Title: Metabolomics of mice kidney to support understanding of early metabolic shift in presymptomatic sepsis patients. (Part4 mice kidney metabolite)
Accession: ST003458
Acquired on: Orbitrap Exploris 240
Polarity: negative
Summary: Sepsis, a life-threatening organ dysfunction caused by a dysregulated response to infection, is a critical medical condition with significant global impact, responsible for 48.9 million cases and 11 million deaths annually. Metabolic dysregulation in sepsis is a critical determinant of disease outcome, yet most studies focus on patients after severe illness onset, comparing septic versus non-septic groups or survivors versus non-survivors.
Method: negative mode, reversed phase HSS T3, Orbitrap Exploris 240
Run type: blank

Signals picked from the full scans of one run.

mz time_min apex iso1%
557.814 14.54 2.9e4 -
437.814 14.54 2.8e4 -
654.720 14.54 2.8e4 -
679.705 14.55 3.3e4 -
276.896 14.55 3.1e4 -
186.934 14.56 3.0e4 -
162.934 14.57 4.1e4 -
579.812 14.57 3.3e4 -
536.211 14.57 3.1e4 -
159.947 14.57 3.0e4 -
657.716 14.58 3.0e4 -
248.922 14.60 3.4e4 -
158.901 14.60 3.3e4 -
178.961 14.60 3.0e4 -
156.895 14.60 2.9e4 -
187.098 14.60 2.7e4 -
99.962 14.61 3.7e4 -
232.840 14.61 3.2e4 -
219.833 14.61 2.7e4 -
519.778 14.62 3.2e4 -
541.824 14.62 3.1e4 -
151.884 14.63 3.3e4 -
205.014 14.63 3.3e4 -
246.908 14.63 3.1e4 -
199.851 14.64 1.3e5 -
660.710 14.64 5.3e4 -
518.831 14.64 4.3e4 -
500.785 14.64 3.5e4 -
219.846 14.64 3.1e4 -
137.896 14.64 2.7e4 -
266.896 14.65 3.9e4 -
256.867 14.65 3.2e4 -
343.893 14.65 2.6e4 -
538.800 14.65 2.5e4 -
223.901 14.66 1.1e5 -
463.891 14.66 4.3e4 -
251.915 14.66 3.8e4 -
579.812 14.66 3.7e4 -
290.890 14.66 3.3e4 -
270.971 14.66 3.1e4 -
